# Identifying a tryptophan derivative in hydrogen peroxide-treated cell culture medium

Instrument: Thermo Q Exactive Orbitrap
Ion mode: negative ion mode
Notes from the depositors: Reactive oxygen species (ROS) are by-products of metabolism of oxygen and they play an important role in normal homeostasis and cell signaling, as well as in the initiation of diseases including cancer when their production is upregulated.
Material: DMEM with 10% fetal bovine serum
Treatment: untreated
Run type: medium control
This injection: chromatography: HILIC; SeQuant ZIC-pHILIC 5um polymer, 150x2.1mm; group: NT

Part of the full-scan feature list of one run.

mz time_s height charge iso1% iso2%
122.9665 332 7.2e4 - - -
206.0099 335 3.5e4 - - -
106.0995 337 2.7e4 - - -
217.0726 337 2.4e4 - - -
106.0203 338 2.1e5 - - -
143.0354 338 8.4e4 - - -
107.0153 338 8.2e4 - - -
107.0557 339 6.9e4 - - -
94.9630 339 3.7e4 - - -
106.0601 341 1.8e5 - - -
136.9904 341 2.6e4 - - -
202.1092 341 2.5e4 - - -
141.0196 341 2.4e4 - - -
339.9833 342 1.3e5 - - -
179.0342 342 9.7e4 - - -
94.9625 342 4.5e4 - - -
112.0159 342 3.1e4 - - -
187.1081 342 2.4e4 - - -
188.0346 343 2.6e4 - - -
103.0390 345 9.2e4 - - -
192.0329 345 3.3e4 - - -
434.1122 346 2.7e4 - - -
94.9966 347 4.3e4 - - -
128.9408 347 3.0e4 - - -
107.0149 351 7.6e4 - - -
144.0431 351 2.6e4 - - -
106.0197 352 1.6e5 - - -
325.0921 352 3.4e4 - - -
267.0866 353 2.0e5 - - -
303.1100 353 1.7e5 1 18 -
242.0126 353 1.5e5 - - -
268.0836 353 1.4e5 1 12 -
266.0895 353 1.1e5 - - -
330.0824 353 7.9e4 - - -
331.0795 353 5.8e4 - - -
290.0656 353 3.2e4 - - -
351.0692 353 2.8e4 - - -
329.0854 354 4.6e4 - - -
289.0686 354 3.9e4 - - -
106.0595 356 1.6e5 - - -
107.0551 356 6.0e4 - - -
218.1611 358 3.3e4 - - -
486.1982 358 2.8e4 - - -
437.2149 359 6.3e4 - - -
305.9777 359 6.0e4 - - -
322.0772 359 4.3e4 - - -
400.1067 359 3.7e4 - - -
153.9934 363 2.7e4 - - -
106.0600 364 1.3e5 - - -
144.0292 367 3.1e4 - - -
262.0673 367 3.0e4 - - -
392.0695 368 8.5e4 - - -
227.9969 368 8.4e4 - - -
146.0813 368 4.6e4 - - -
240.0851 370 1.1e5 - - -
121.0284 370 6.0e4 - - -
94.9628 370 5.1e4 - - -
107.0149 371 5.0e4 - - -
143.0353 371 4.3e4 - - -
88.0393 372 4.0e4 - - -
106.0595 375 1.2e5 1 9 -
143.0354 376 3.9e4 - - -
235.0722 379 1.7e5 - - -
121.0284 379 6.2e4 - - -
106.0598 380 1.2e5 1 9 -
190.0726 380 1.0e5 - - -
94.9962 383 6.2e4 - - -
181.0169 383 5.3e4 - - -
184.9673 383 3.2e4 - - -
143.0353 384 3.7e4 - - -
232.9244 388 1.5e5 - - -
181.0499 388 1.2e5 1 11 -
173.9567 388 9.8e4 - - -
131.0470 388 7.3e4 - - -
156.9542 388 2.7e4 - - -
130.0499 390 9.5e4 - - -
166.0172 390 9.4e4 - - -
134.9721 390 6.8e4 - - -
156.9422 391 4.4e4 - - -
234.9321 391 2.5e4 - - -
174.9541 392 6.7e4 - - -
336.1521 392 4.6e4 - - -
310.9023 392 3.9e4 - - -
93.0003 394 2.1e5 - - -
91.0389 394 4.2e4 - - -
276.9317 394 3.5e4 - - -
358.8809 394 2.7e4 - - -
256.9193 397 4.4e4 - - -
84.9501 398 1.8e5 - - -
143.0353 398 3.1e4 - - -
328.0210 400 1.5e5 1 24 29
327.0239 401 1.1e5 - - -
265.0442 401 5.0e4 - - -
266.0413 401 4.9e4 - - -
298.1061 401 2.9e4 - - -
106.0204 405 1.2e5 - - -
245.0625 405 5.4e4 - - -
147.0303 405 3.9e4 - - -
112.0392 405 3.8e4 - - -
409.1386 407 2.2e5 1 19 -
